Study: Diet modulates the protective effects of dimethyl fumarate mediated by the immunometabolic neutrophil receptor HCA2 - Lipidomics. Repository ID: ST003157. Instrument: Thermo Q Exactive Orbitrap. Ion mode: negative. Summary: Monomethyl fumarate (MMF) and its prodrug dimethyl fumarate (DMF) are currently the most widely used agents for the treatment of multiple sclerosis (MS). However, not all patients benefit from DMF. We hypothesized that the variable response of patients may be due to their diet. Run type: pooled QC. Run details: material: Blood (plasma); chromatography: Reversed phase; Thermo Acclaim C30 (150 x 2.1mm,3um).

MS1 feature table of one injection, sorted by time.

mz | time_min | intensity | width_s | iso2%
389.270 | 2.15 | 4.2e4 | 9 | -
550.294 | 2.15 | 3.8e4 | 9 | -
586.315 | 2.18 | 4.8e5 | 11 | 6
778.967 | 2.18 | 4.1e4 | 25 | -
526.293 | 2.20 | 2.3e5 | 11 | -
315.254 | 2.20 | 1.7e5 | 12 | -
483.311 | 2.20 | 6.5e4 | 11 | -
772.953 | 2.20 | 4.5e4 | 24 | -
327.180 | 2.20 | 4.1e4 | 14 | -
309.174 | 2.23 | 5.9e5 | 12 | -
643.289 | 2.23 | 6.9e4 | 11 | -
501.300 | 2.23 | 4.4e4 | 11 | -
536.299 | 2.25 | 9.1e4 | 16 | -
379.156 | 2.25 | 8.6e4 | 12 | -
569.272 | 2.28 | 3.7e4 | 14 | -
630.303 | 2.32 | 9.0e4 | 14 | -
648.274 | 2.32 | 9.0e4 | 9 | -
761.506 | 2.32 | 8.5e4 | 11 | -
295.227 | 2.32 | 6.1e4 | 9 | -
811.297 | 2.32 | 6.0e4 | 8 | -
716.262 | 2.32 | 4.0e4 | 7 | -
580.287 | 2.34 | 2.1e5 | 9 | -
687.276 | 2.34 | 1.0e5 | 9 | -
421.226 | 2.34 | 9.8e4 | 7 | -
353.200 | 2.38 | 6.3e5 | 10 | -
455.316 | 2.38 | 1.7e5 | 10 | -
606.302 | 2.45 | 3.9e5 | 9 | -
429.300 | 2.45 | 1.8e5 | 10 | -
681.321 | 2.45 | 1.7e5 | 9 | -
748.304 | 2.45 | 1.5e5 | 11 | -
556.324 | 2.48 | 6.0e5 | 12 | -
327.232 | 2.48 | 5.8e5 | 12 | -
1057.647 | 2.48 | 5.7e5 | 13 | -
441.252 | 2.53 | 2.7e5 | 10 | -
632.356 | 2.58 | 5.3e5 | 18 | -
1200.652 | 2.58 | 5.1e5 | 10 | -
1243.635 | 2.58 | 5.1e5 | 18 | -
469.256 | 2.61 | 3.2e5 | 9 | -
505.257 | 2.65 | 3.9e5 | 15 | -
844.516 | 2.65 | 3.4e5 | 10 | -
1077.614 | 2.71 | 5.1e5 | 9 | -
554.301 | 2.71 | 4.8e5 | 16 | -
1739.972 | 2.71 | 4.5e5 | 7 | -
863.327 | 2.71 | 4.3e5 | 21 | -
466.293 | 2.71 | 4.1e5 | 9 | -
571.288 | 2.77 | 4.2e5 | 11 | -
768.292 | 2.77 | 2.8e5 | 6 | -
341.999 | 2.77 | 1.6e5 | 17 | -
621.304 | 2.84 | 5.4e5 | 11 | -
492.309 | 2.84 | 2.9e5 | 9 | -
1127.649 | 2.86 | 2.7e5 | 8 | -
1245.650 | 2.86 | 1.8e5 | 12 | -
1059.662 | 2.89 | 5.9e5 | 10 | -
658.333 | 2.89 | 3.4e5 | 11 | -
634.372 | 2.89 | 8.9e4 | 10 | -
305.248 | 2.93 | 5.4e5 | 14 | -
1153.665 | 2.93 | 5.4e5 | 9 | -
344.997 | 2.93 | 3.2e5 | 21 | -
329.248 | 2.93 | 2.7e5 | 12 | -
337.205 | 2.93 | 2.4e5 | 9 | -
682.333 | 2.93 | 2.4e5 | 11 | -
1135.692 | 2.93 | 1.9e5 | 9 | -
361.163 | 2.93 | 1.7e5 | 17 | -
329.046 | 2.93 | 1.2e5 | 9 | -
975.301 | 2.93 | 1.0e5 | 11 | -
597.304 | 2.98 | 5.4e5 | 9 | -
401.086 | 2.98 | 3.8e5 | 9 | -
315.041 | 2.98 | 3.8e5 | 21 | -
1177.666 | 2.98 | 3.0e5 | 11 | -
861.310 | 2.98 | 1.4e5 | 9 | -
526.293 | 3.02 | 5.6e5 | 11 | -
676.304 | 3.07 | 6.1e5 | 25 | -
584.299 | 3.07 | 5.7e5 | 17 | -
839.327 | 3.07 | 5.3e5 | 15 | -
530.302 | 3.11 | 5.2e5 | 17 | -
409.235 | 3.11 | 2.1e5 | 11 | -
1335.660 | 3.14 | 4.8e5 | 10 | -
1111.693 | 3.20 | 4.9e5 | 14 | -
1101.779 | 3.28 | 5.0e5 | 6 | -
1651.012 | 3.28 | 4.8e5 | 11 | -
1591.070 | 3.28 | 4.0e5 | 9 | -
641.377 | 3.31 | 4.5e5 | 14 | -
556.317 | 3.31 | 4.2e5 | 11 | -
293.175 | 3.31 | 2.1e5 | 14 | -
702.320 | 3.35 | 6.1e5 | 14 | -
1291.655 | 3.35 | 4.0e5 | 8 | -
999.642 | 3.35 | 3.8e5 | 8 | -
865.344 | 3.35 | 3.5e5 | 9 | -
484.331 | 3.39 | 3.1e5 | 12 | -
553.325 | 3.39 | 2.3e5 | 8 | -
698.390 | 3.39 | 2.2e5 | 8 | -
770.308 | 3.39 | 2.2e5 | 11 | -
838.294 | 3.39 | 1.2e5 | 11 | -
2014.221 | 3.44 | 2.1e5 | 11 | 73
2102.276 | 3.44 | 1.5e5 | 8 | -
546.281 | 3.44 | 1.5e5 | 8 | -
2060.250 | 3.44 | 1.3e5 | 11 | -
321.210 | 3.44 | 1.1e5 | 8 | -
524.335 | 3.49 | 3.4e5 | 11 | -
1882.145 | 3.49 | 3.3e5 | 14 | 60
1926.171 | 3.49 | 2.7e5 | 14 | 69
1970.195 | 3.49 | 2.6e5 | 16 | 61
307.264 | 3.49 | 1.0e5 | 16 | -
341.999 | 3.49 | 8.5e4 | 33 | -
344.004 | 3.49 | 6.6e4 | 23 | -
496.304 | 3.49 | 5.0e4 | 11 | -
653.405 | 3.53 | 5.5e5 | 11 | -
1838.121 | 3.53 | 3.5e5 | 17 | 56
1794.095 | 3.53 | 3.3e5 | 19 | 51
464.314 | 3.53 | 2.1e5 | 11 | -
691.397 | 3.53 | 2.0e5 | 8 | -
701.427 | 3.53 | 1.6e5 | 11 | -
660.350 | 3.53 | 1.5e5 | 11 | -
744.293 | 3.53 | 3.7e4 | 14 | -
1750.068 | 3.57 | 3.4e5 | 16 | -
410.269 | 3.57 | 1.1e5 | 8 | -
366.984 | 3.57 | 4.7e4 | 21 | -
505.313 | 3.57 | 4.0e4 | 13 | -
1706.044 | 3.62 | 2.8e5 | 16 | 55
1662.019 | 3.62 | 2.7e5 | 15 | 50
300.004 | 3.62 | 8.6e4 | 30 | -
594.339 | 3.62 | 7.8e4 | 10 | -
269.248 | 3.62 | 7.7e4 | 18 | -
959.164 | 3.62 | 5.0e4 | 8 | -
662.326 | 3.62 | 4.8e4 | 10 | -
562.315 | 3.62 | 4.7e4 | 13 | -
732.133 | 3.62 | 3.4e4 | 15 | -
436.283 | 3.67 | 3.6e5 | 10 | -
1229.332 | 3.67 | 2.5e5 | 15 | 38
1617.991 | 3.67 | 2.1e5 | 18 | 46
622.334 | 3.67 | 1.7e5 | 15 | -
1573.965 | 3.67 | 1.6e5 | 15 | 40
494.289 | 3.67 | 1.5e5 | 12 | -
413.306 | 3.67 | 1.0e5 | 7 | -
690.322 | 3.67 | 8.8e4 | 18 | -
758.309 | 3.67 | 6.2e4 | 12 | -
540.162 | 3.67 | 5.2e4 | 15 | -
505.332 | 3.67 | 5.2e4 | 10 | -
586.167 | 3.67 | 4.0e4 | 21 | -
602.162 | 3.70 | 5.2e5 | 21 | 9
682.150 | 3.70 | 2.1e5 | 21 | -
750.138 | 3.70 | 1.8e5 | 16 | -
1529.939 | 3.70 | 1.3e5 | 12 | 29
674.184 | 3.70 | 1.2e5 | 21 | -
438.299 | 3.70 | 9.2e4 | 9 | -
658.173 | 3.70 | 8.7e4 | 23 | -
818.125 | 3.70 | 7.7e4 | 18 | -
1485.914 | 3.70 | 6.9e4 | 15 | -
568.177 | 3.70 | 5.8e4 | 20 | -
636.145 | 3.70 | 4.5e4 | 18 | -
676.162 | 3.70 | 4.5e4 | 28 | -
1227.335 | 3.70 | 4.0e4 | 15 | -
540.366 | 3.70 | 3.5e4 | 9 | -
492.346 | 3.74 | 6.3e5 | 13 | -
552.367 | 3.74 | 4.9e5 | 13 | -
580.362 | 3.74 | 2.8e5 | 13 | -
674.220 | 3.74 | 1.1e5 | 20 | -
667.309 | 3.74 | 9.9e4 | 9 | -
466.294 | 3.74 | 8.3e4 | 9 | -
524.299 | 3.74 | 7.0e4 | 18 | -
1441.891 | 3.74 | 5.4e4 | 9 | -
624.144 | 3.74 | 5.0e4 | 12 | -
886.112 | 3.74 | 4.3e4 | 18 | -
740.109 | 3.74 | 3.7e4 | 12 | -
692.133 | 3.74 | 3.4e4 | 10 | -
557.108 | 3.78 | 3.6e5 | 11 | -
485.069 | 3.78 | 3.4e5 | 11 | -
520.341 | 3.78 | 1.6e5 | 13 | -
462.299 | 3.78 | 1.1e5 | 11 | -
671.030 | 3.78 | 8.2e4 | 8 | -
271.228 | 3.78 | 6.6e4 | 15 | -
520.305 | 3.78 | 5.3e4 | 9 | -
672.121 | 3.78 | 4.5e4 | 20 | -
803.283 | 3.78 | 3.5e4 | 9 | -
680.056 | 3.82 | 3.8e5 | 10 | 34
696.452 | 3.82 | 1.8e5 | 8 | -
678.080 | 3.82 | 1.6e5 | 8 | -
489.277 | 3.82 | 1.6e5 | 10 | -
730.040 | 3.82 | 1.0e5 | 8 | -
390.268 | 3.82 | 9.2e4 | 10 | -
591.332 | 3.82 | 5.1e4 | 8 | -
697.357 | 3.82 | 4.6e4 | 10 | -
295.264 | 3.82 | 3.9e4 | 13 | -
283.110 | 3.82 | 3.9e4 | 10 | -
424.285 | 3.84 | 2.1e5 | 8 | -
694.430 | 3.84 | 2.0e5 | 13 | -
618.377 | 3.84 | 1.3e5 | 12 | -
535.400 | 3.84 | 1.2e5 | 11 | -
558.356 | 3.84 | 9.6e4 | 10 | -
782.279 | 3.84 | 7.9e4 | 7 | -
467.316 | 3.84 | 7.0e4 | 10 | -
1093.304 | 3.84 | 7.0e4 | 10 | -
489.306 | 3.84 | 5.3e4 | 13 | -
902.283 | 3.84 | 5.3e4 | 7 | -
990.304 | 3.84 | 3.9e4 | 7 | -
299.026 | 3.84 | 3.8e4 | 12 | -
417.210 | 3.84 | 3.6e4 | 8 | -
1431.662 | 3.88 | 2.7e5 | 9 | -
327.232 | 3.88 | 2.1e5 | 9 | -
1499.647 | 3.88 | 1.4e5 | 7 | -
694.308 | 3.88 | 1.2e5 | 9 | -
865.511 | 3.88 | 1.2e5 | 7 | -
957.329 | 3.88 | 1.1e5 | 7 | -
1025.315 | 3.88 | 1.1e5 | 7 | -
405.189 | 3.88 | 9.4e4 | 11 | -
909.304 | 3.88 | 9.1e4 | 7 | -
1365.679 | 3.88 | 8.2e4 | 7 | -
1353.645 | 3.88 | 7.5e4 | 7 | -
1567.634 | 3.88 | 7.4e4 | 7 | -
634.409 | 3.88 | 7.3e4 | 10 | -
1273.501 | 3.88 | 7.0e4 | 7 | -
721.326 | 3.88 | 6.8e4 | 7 | -
890.347 | 3.88 | 6.7e4 | 7 | -
898.271 | 3.88 | 6.1e4 | 7 | -
393.301 | 3.88 | 6.1e4 | 10 | -
628.319 | 3.88 | 6.0e4 | 7 | -
786.340 | 3.88 | 6.0e4 | 7 | -
720.312 | 3.88 | 5.6e4 | 7 | -
922.316 | 3.88 | 5.4e4 | 7 | -
362.166 | 3.88 | 4.9e4 | 10 | -
297.243 | 3.88 | 4.6e4 | 22 | -
854.328 | 3.88 | 4.2e4 | 7 | -
976.285 | 3.91 | 1.7e5 | 11 | -
1044.275 | 3.91 | 1.2e5 | 7 | -
762.296 | 3.91 | 1.0e5 | 7 | -
748.362 | 3.91 | 8.6e4 | 7 | -
718.353 | 3.91 | 8.3e4 | 7 | -
830.282 | 3.91 | 8.2e4 | 7 | -
1218.673 | 3.91 | 7.5e4 | 7 | -
378.153 | 3.91 | 7.4e4 | 12 | -
1421.632 | 3.91 | 7.2e4 | 7 | -
884.338 | 3.91 | 5.4e4 | 7 | -
627.323 | 3.91 | 4.3e4 | 7 | -
850.268 | 3.91 | 3.9e4 | 7 | -
414.337 | 3.91 | 3.5e4 | 10 | -
325.184 | 3.94 | 1.3e5 | 56 | -
1149.683 | 3.97 | 3.0e5 | 15 | 66
2410.392 | 3.97 | 2.2e5 | 16 | -
1244.683 | 3.97 | 2.0e5 | 19 | -
353.248 | 3.97 | 1.7e5 | 12 | -
1327.621 | 3.97 | 1.7e5 | 12 | -
1339.714 | 3.97 | 1.6e5 | 15 | -
706.343 | 3.97 | 1.5e5 | 22 | -
1955.019 | 3.97 | 1.3e5 | 19 | -
868.363 | 3.97 | 1.2e5 | 22 | -
311.168 | 3.97 | 9.9e4 | 46 | -
2799.775 | 3.99 | 6.2e5 | 8 | -
2342.402 | 3.99 | 6.1e5 | 14 | 69
1887.034 | 3.99 | 3.9e5 | 15 | -
509.288 | 3.99 | 3.4e5 | 12 | -
508.372 | 3.99 | 3.2e5 | 8 | -
1605.058 | 3.99 | 3.2e5 | 8 | -
1105.741 | 3.99 | 3.1e5 | 14 | -
1673.047 | 3.99 | 3.0e5 | 16 | 59
1176.700 | 3.99 | 2.8e5 | 14 | -
1203.737 | 3.99 | 2.7e5 | 12 | -
1259.635 | 3.99 | 2.7e5 | 10 | -
1217.671 | 3.99 | 2.6e5 | 17 | -
608.265 | 3.99 | 2.5e5 | 14 | -
1191.647 | 3.99 | 2.5e5 | 12 | -
1741.030 | 3.99 | 2.3e5 | 10 | 72
1915.085 | 3.99 | 2.3e5 | 10 | -
1135.750 | 3.99 | 2.2e5 | 10 | -
1889.041 | 3.99 | 2.0e5 | 14 | -
1084.699 | 3.99 | 2.0e5 | 12 | -
1458.706 | 3.99 | 1.9e5 | 13 | -
1137.526 | 3.99 | 1.9e5 | 14 | -
1309.704 | 3.99 | 1.8e5 | 15 | -
1768.055 | 3.99 | 1.4e5 | 14 | -
1836.033 | 3.99 | 1.4e5 | 15 | -
652.324 | 3.99 | 1.4e5 | 21 | -
367.264 | 3.99 | 1.3e5 | 10 | -
419.256 | 3.99 | 8.6e4 | 15 | -
1081.697 | 4.04 | 4.7e5 | 12 | 36
1390.723 | 4.04 | 4.1e5 | 10 | -
2797.763 | 4.04 | 3.7e5 | 8 | -
2867.759 | 4.04 | 3.0e5 | 8 | -
361.163 | 4.04 | 2.7e5 | 23 | -
293.175 | 4.04 | 2.7e5 | 25 | -
1173.726 | 4.04 | 2.3e5 | 12 | -
1221.681 | 4.04 | 2.2e5 | 8 | -
935.347 | 4.04 | 2.0e5 | 22 | -
1700.066 | 4.04 | 1.8e5 | 10 | -
736.273 | 4.04 | 1.5e5 | 14 | -
2023.003 | 4.04 | 1.5e5 | 19 | -
1271.725 | 4.04 | 1.5e5 | 21 | -
1241.715 | 4.04 | 1.4e5 | 17 | -
680.376 | 4.04 | 1.3e5 | 22 | -
1061.678 | 4.08 | 5.1e5 | 12 | 35
303.232 | 4.08 | 4.7e5 | 9 | -
1527.033 | 4.08 | 4.1e5 | 10 | -
1185.729 | 4.08 | 3.1e5 | 10 | -
1129.665 | 4.08 | 2.5e5 | 12 | -
1108.715 | 4.08 | 2.5e5 | 12 | -
1596.023 | 4.08 | 2.1e5 | 6 | -
1312.672 | 4.08 | 1.8e5 | 15 | -
309.279 | 4.08 | 1.7e5 | 12 | -
650.365 | 4.08 | 1.7e5 | 17 | -
1289.667 | 4.08 | 1.6e5 | 13 | -
1175.687 | 4.08 | 1.5e5 | 14 | -
698.319 | 4.08 | 1.4e5 | 13 | -
1245.691 | 4.08 | 1.4e5 | 15 | -
1285.658 | 4.08 | 1.3e5 | 22 | -
1796.090 | 4.08 | 1.0e5 | 14 | -
653.339 | 4.08 | 7.7e4 | 23 | -
1363.674 | 4.10 | 5.2e5 | 22 | 26
585.351 | 4.10 | 3.1e5 | 15 | -
1888.039 | 4.10 | 3.1e5 | 15 | -
867.360 | 4.10 | 3.1e5 | 21 | -
1072.663 | 4.10 | 2.6e5 | 13 | -
398.233 | 4.10 | 2.2e5 | 7 | -
1663.011 | 4.10 | 1.4e5 | 7 | -
1253.714 | 4.10 | 1.4e5 | 5 | -
1218.673 | 4.10 | 1.2e5 | 7 | -
339.200 | 4.10 | 1.1e5 | 52 | -
565.334 | 4.10 | 7.0e4 | 7 | -
840.312 | 4.14 | 3.9e5 | 10 | -
548.297 | 4.14 | 3.4e5 | 8 | -
1139.648 | 4.14 | 2.5e5 | 7 | -
1431.662 | 4.14 | 2.2e5 | 6 | -
626.321 | 4.14 | 1.9e5 | 23 | -
537.416 | 4.14 | 1.6e5 | 8 | -
694.308 | 4.14 | 1.5e5 | 6 | -
713.130 | 4.14 | 1.5e5 | 6 | -
1207.636 | 4.14 | 1.3e5 | 6 | -
1275.623 | 4.14 | 9.4e4 | 6 | -
748.363 | 4.14 | 8.4e4 | 8 | -
662.366 | 4.14 | 8.3e4 | 6 | -
908.301 | 4.16 | 2.8e5 | 10 | 11
976.288 | 4.16 | 2.2e5 | 7 | -
347.220 | 4.16 | 1.6e5 | 4 | -
279.233 | 4.16 | 1.4e5 | 6 | -
616.285 | 4.16 | 1.2e5 | 8 | -
1499.652 | 4.16 | 1.1e5 | 6 | -
638.405 | 4.16 | 1.0e5 | 7 | -
762.296 | 4.16 | 9.6e4 | 8 | -
1071.322 | 4.16 | 8.1e4 | 6 | -
752.260 | 4.16 | 6.8e4 | 6 | -
966.258 | 4.16 | 6.6e4 | 7 | -
925.288 | 4.16 | 6.5e4 | 6 | -
476.278 | 4.16 | 6.4e4 | 8 | -
1025.318 | 4.16 | 6.3e4 | 6 | -
578.384 | 4.16 | 6.1e4 | 7 | -
766.308 | 4.16 | 5.6e4 | 4 | -
854.329 | 4.16 | 5.5e4 | 9 | -
789.315 | 4.16 | 5.5e4 | 7 | -
602.163 | 4.16 | 5.3e4 | 13 | -
563.432 | 4.16 | 5.3e4 | 6 | -
349.242 | 4.16 | 5.0e4 | 6 | -
565.288 | 4.16 | 4.9e4 | 6 | -
696.306 | 4.16 | 4.5e4 | 6 | -
1058.293 | 4.16 | 4.3e4 | 10 | -
1567.637 | 4.16 | 4.3e4 | 6 | -
900.269 | 4.16 | 4.1e4 | 6 | -
264.197 | 4.16 | 3.6e4 | 4 | -
1044.276 | 4.19 | 1.3e5 | 10 | -
1112.263 | 4.19 | 7.0e4 | 9 | -
379.158 | 4.19 | 5.9e4 | 6 | -
898.273 | 4.19 | 5.7e4 | 6 | -
922.318 | 4.19 | 5.2e4 | 10 | -
820.248 | 4.19 | 4.6e4 | 5 | -
857.302 | 4.19 | 4.6e4 | 6 | -
364.211 | 4.19 | 4.2e4 | 7 | -
1180.253 | 4.19 | 3.7e4 | 9 | -
1034.247 | 4.19 | 3.7e4 | 7 | -
541.336 | 4.19 | 3.5e4 | 21 | -
825.109 | 4.21 | 2.3e5 | 9 | 28
797.115 | 4.21 | 5.2e4 | 6 | -
990.306 | 4.21 | 4.8e4 | 9 | -
842.100 | 4.24 | 5.2e4 | 7 | -
754.077 | 4.26 | 1.3e5 | 7 | -
655.162 | 4.26 | 1.2e5 | 9 | -
441.204 | 4.26 | 8.1e4 | 7 | -
313.079 | 4.26 | 4.8e4 | 7 | -
399.238 | 4.26 | 4.6e4 | 12 | -
645.133 | 4.26 | 4.1e4 | 7 | 103
745.051 | 4.26 | 3.4e4 | 7 | -
396.219 | 4.29 | 2.1e5 | 8 | -
752.102 | 4.29 | 3.7e4 | 7 | -
583.259 | 4.31 | 3.0e5 | 8 | 8
859.541 | 4.31 | 1.0e5 | 8 | 15
605.241 | 4.31 | 9.2e4 | 8 | -
627.223 | 4.31 | 5.1e4 | 7 | -
492.348 | 4.31 | 3.8e4 | 10 | -
649.206 | 4.31 | 3.4e4 | 7 | -
589.450 | 4.33 | 8.1e4 | 11 | -
329.250 | 4.33 | 5.5e4 | 7 | -
873.520 | 4.33 | 4.3e4 | 9 | -
522.323 | 4.36 | 1.3e5 | 10 | -
724.486 | 4.38 | 1.1e5 | 7 | -
494.364 | 4.40 | 2.8e5 | 10 | 5
554.385 | 4.40 | 2.3e5 | 10 | 5
481.301 | 4.40 | 2.3e5 | 9 | -
463.291 | 4.40 | 2.0e5 | 9 | -
718.356 | 4.40 | 9.4e4 | 10 | -
786.344 | 4.40 | 7.3e4 | 10 | -
971.106 | 4.40 | 4.8e4 | 7 | 67
651.372 | 4.40 | 4.4e4 | 10 | -
464.316 | 4.43 | 3.5e5 | 9 | -
981.135 | 4.43 | 8.8e4 | 9 | 35
